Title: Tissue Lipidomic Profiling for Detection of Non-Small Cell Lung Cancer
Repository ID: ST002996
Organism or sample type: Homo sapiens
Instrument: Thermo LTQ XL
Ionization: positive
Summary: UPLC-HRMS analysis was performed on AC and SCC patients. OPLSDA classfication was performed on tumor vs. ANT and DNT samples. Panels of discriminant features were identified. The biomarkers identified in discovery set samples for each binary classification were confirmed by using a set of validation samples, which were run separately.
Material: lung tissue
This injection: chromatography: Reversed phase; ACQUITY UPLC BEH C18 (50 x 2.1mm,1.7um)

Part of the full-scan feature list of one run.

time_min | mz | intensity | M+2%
3.71 | 552.1965 | 6.6e5 | -
3.71 | 367.4044 | 5.0e5 | -
3.71 | 430.4082 | 4.5e5 | -
3.73 | 522.3919 | 2.8e6 | -
3.73 | 736.5111 | 5.0e5 | -
3.75 | 801.5054 | 3.0e6 | 10
3.75 | 776.5225 | 1.1e6 | -
3.75 | 341.3970 | 5.3e5 | -
3.77 | 618.4855 | 4.9e6 | 11
3.77 | 802.5389 | 2.6e6 | 15
3.77 | 536.5038 | 1.8e6 | -
3.79 | 750.5640 | 2.7e6 | 12
3.79 | 598.5044 | 2.3e6 | -
3.79 | 429.4042 | 1.5e6 | -
3.79 | 738.5049 | 6.9e5 | -
3.79 | 724.5507 | 6.1e5 | -
3.81 | 538.4828 | 7.5e6 | 7
3.81 | 442.4001 | 3.2e6 | -
3.81 | 340.3936 | 2.1e6 | -
3.81 | 550.4239 | 7.9e5 | -
3.81 | 428.3845 | 7.6e5 | -
3.81 | 722.5090 | 5.7e5 | -
3.81 | 423.3065 | 4.6e5 | -
3.83 | 852.5532 | 4.9e6 | 20
3.83 | 443.4206 | 1.5e6 | -
3.83 | 498.4877 | 5.7e5 | -
3.83 | 205.0682 | 4.4e5 | -
3.85 | 365.1051 | 6.7e6 | -
3.85 | 792.5742 | 3.7e6 | -
3.85 | 712.5159 | 1.6e6 | -
3.85 | 415.3892 | 1.1e6 | -
3.85 | 621.4875 | 7.3e5 | -
3.85 | 524.4080 | 6.1e5 | -
3.85 | 799.5172 | 5.6e5 | -
3.85 | 691.3960 | 4.9e5 | -
3.85 | 546.4877 | 4.7e5 | -
3.86 | 653.4406 | 7.0e6 | 12
3.86 | 711.4937 | 5.3e6 | -
3.86 | 698.4990 | 1.9e6 | -
3.86 | 738.5326 | 1.9e6 | -
3.86 | 684.4828 | 1.3e6 | -
3.86 | 368.3885 | 1.1e6 | -
3.86 | 675.4227 | 1.1e6 | -
3.86 | 735.5644 | 9.3e5 | -
3.86 | 552.4021 | 6.1e5 | -
3.86 | 925.5198 | 5.9e5 | -
3.86 | 574.4225 | 5.0e5 | -
3.86 | 823.5661 | 4.7e5 | -
3.88 | 701.2131 | 7.5e5 | -
3.88 | 456.4409 | 5.7e5 | -
3.90 | 774.5635 | 4.9e6 | -
3.90 | 886.5582 | 4.3e6 | -
3.90 | 817.4985 | 2.5e6 | -
3.90 | 634.4436 | 6.6e5 | -
3.90 | 868.5834 | 5.5e5 | -
3.92 | 762.5275 | 6.8e6 | 17
3.92 | 745.5005 | 4.3e6 | 13
3.92 | 624.5199 | 2.2e6 | -
3.92 | 856.5118 | 1.5e6 | 25
3.92 | 564.4983 | 1.2e6 | -
3.92 | 116.1436 | 6.4e5 | -
3.92 | 727.4859 | 6.0e5 | -
3.92 | 796.6280 | 5.7e5 | -
3.92 | 770.6132 | 4.8e5 | -
3.94 | 370.4041 | 1.2e6 | -
3.94 | 720.5181 | 1.1e6 | -
3.94 | 869.5308 | 1.1e6 | -
3.94 | 767.4832 | 1.0e6 | -
3.94 | 800.5185 | 9.7e5 | -
3.94 | 492.4618 | 4.9e5 | -
3.94 | 851.5214 | 4.7e5 | -
3.96 | 448.3907 | 6.4e6 | 6
3.96 | 408.4561 | 3.6e6 | -
3.98 | 753.5263 | 3.8e6 | -
3.98 | 777.5047 | 3.2e6 | -
3.98 | 502.4099 | 1.1e6 | -
3.98 | 309.2422 | 5.6e5 | -
3.98 | 470.3727 | 5.1e5 | -
3.98 | 600.5555 | 5.0e5 | -
3.98 | 738.5039 | 4.9e5 | -
4.00 | 661.5273 | 5.8e6 | 9
4.00 | 359.2576 | 2.4e6 | -
4.00 | 749.5536 | 7.3e5 | -
4.00 | 850.5948 | 5.5e5 | -
4.00 | 412.3783 | 5.2e5 | -
4.02 | 726.5062 | 7.5e6 | -
4.02 | 854.6253 | 1.3e6 | -
4.02 | 746.5331 | 1.2e6 | -
4.02 | 517.2597 | 1.0e6 | -
4.02 | 856.5828 | 9.7e5 | 39
4.02 | 614.4994 | 9.5e5 | -
4.02 | 699.5422 | 7.9e5 | -
4.02 | 671.5022 | 6.8e5 | -
4.02 | 828.6077 | 4.7e5 | -
4.02 | 200.1644 | 4.4e5 | -
4.04 | 664.4906 | 2.3e6 | -
4.04 | 775.5670 | 2.2e6 | -
4.04 | 892.5898 | 9.7e5 | -
4.04 | 615.5008 | 6.6e5 | -
4.06 | 793.4984 | 7.1e6 | -
4.06 | 800.5794 | 5.2e6 | -
4.06 | 802.5934 | 3.3e6 | 14
4.06 | 748.5507 | 1.7e6 | -
4.06 | 810.5993 | 1.4e6 | -
4.06 | 809.4703 | 1.1e6 | -
4.06 | 263.2367 | 9.9e5 | -
4.06 | 770.5332 | 9.1e5 | -
4.06 | 785.5872 | 5.8e5 | -
4.08 | 700.5501 | 1.6e6 | -
4.10 | 776.5802 | 4.4e6 | 19
4.10 | 782.5315 | 8.1e5 | -
4.10 | 495.4404 | 6.9e5 | -
4.12 | 924.5589 | 3.6e6 | 19
4.12 | 634.4802 | 3.2e6 | 12
4.12 | 647.5028 | 3.0e6 | -
4.12 | 687.5429 | 2.9e6 | 13
4.12 | 383.3305 | 2.3e6 | -
4.12 | 824.5788 | 1.9e6 | -
4.12 | 705.7221 | 1.6e6 | -
4.12 | 907.5321 | 1.2e6 | -
4.12 | 845.5281 | 1.1e6 | -
4.12 | 731.7382 | 9.9e5 | -
4.12 | 427.3570 | 6.0e5 | -
4.12 | 815.4851 | 5.4e5 | -
4.12 | 827.5227 | 4.6e5 | -
4.14 | 862.5586 | 3.8e6 | -
4.14 | 714.5062 | 1.1e6 | -
4.14 | 735.4955 | 1.1e6 | -
4.14 | 703.7072 | 9.3e5 | -
4.14 | 677.6913 | 8.3e5 | -
4.14 | 1138.7550 | 4.7e5 | -
4.16 | 753.5027 | 7.0e6 | 14
4.16 | 580.4697 | 3.0e6 | -
4.16 | 826.5950 | 2.7e6 | -
4.16 | 843.5936 | 1.6e6 | -
4.16 | 832.5119 | 1.3e6 | -
4.16 | 679.7074 | 8.8e5 | -
4.16 | 483.4195 | 7.9e5 | -
4.16 | 640.5141 | 7.2e5 | -
4.16 | 686.1814 | 4.6e5 | -
4.18 | 103.1121 | 4.0e6 | -
4.18 | 844.6604 | 9.1e5 | -
4.20 | 894.5994 | 3.8e6 | 19
4.20 | 888.5743 | 2.3e6 | -
4.20 | 812.5793 | 1.0e6 | -
4.20 | 796.5496 | 7.3e5 | -
4.20 | 727.5680 | 6.4e5 | -
4.20 | 758.5310 | 5.8e5 | -
4.20 | 565.4041 | 5.7e5 | -
4.21 | 691.5375 | 3.3e6 | 13
4.21 | 625.5223 | 1.0e6 | -
4.21 | 677.2127 | 7.8e5 | -
4.21 | 428.3368 | 5.6e5 | -
4.21 | 630.4463 | 5.3e5 | -
4.23 | 712.5269 | 2.5e6 | -
4.23 | 843.6570 | 1.7e6 | -
4.23 | 740.5216 | 1.5e6 | -
4.23 | 521.4562 | 1.1e6 | -
4.23 | 571.4719 | 7.9e5 | -
4.23 | 871.5465 | 5.7e5 | -
4.23 | 758.5695 | 4.6e5 | -
4.23 | 850.5751 | 4.5e5 | -
4.25 | 777.5254 | 4.9e5 | -
4.27 | 703.5611 | 9.2e5 | -
4.27 | 724.4883 | 8.1e5 | -
4.27 | 842.5070 | 5.8e5 | -
4.27 | 645.5594 | 5.5e5 | -
4.29 | 826.5343 | 3.0e6 | -
4.29 | 726.5643 | 1.3e6 | -
4.31 | 750.5048 | 2.1e6 | -
4.31 | 325.2735 | 1.7e6 | -
4.31 | 226.1800 | 1.1e6 | -
4.31 | 833.5158 | 9.3e5 | -
4.31 | 786.5029 | 9.2e5 | -
4.33 | 650.5350 | 7.5e6 | 9
4.33 | 900.5586 | 7.4e6 | 20
4.33 | 363.2889 | 6.3e6 | -
4.33 | 883.5319 | 2.5e6 | 23
4.33 | 526.4828 | 1.9e6 | -
4.33 | 951.8201 | 9.6e5 | -
4.33 | 776.5458 | 8.8e5 | -
4.33 | 122.0714 | 8.4e5 | -
4.33 | 759.5178 | 7.6e5 | -
4.33 | 795.5646 | 7.2e5 | -
4.33 | 354.4091 | 7.1e5 | -
4.33 | 858.5221 | 6.1e5 | -
4.33 | 337.2644 | 5.9e5 | -
4.33 | 845.6073 | 5.4e5 | -
4.33 | 744.5167 | 4.8e5 | -
4.35 | 670.4668 | 4.9e6 | -
4.35 | 750.5649 | 2.9e6 | -
4.35 | 736.4880 | 1.8e6 | -
4.35 | 725.5594 | 1.8e6 | -
4.35 | 811.6009 | 9.2e5 | -
4.35 | 414.4302 | 8.3e5 | -
4.35 | 1157.0586 | 8.3e5 | -
4.35 | 601.1815 | 7.9e5 | -
4.35 | 1157.3940 | 6.1e5 | -
4.35 | 462.1463 | 5.3e5 | -
4.37 | 752.5810 | 5.3e6 | -
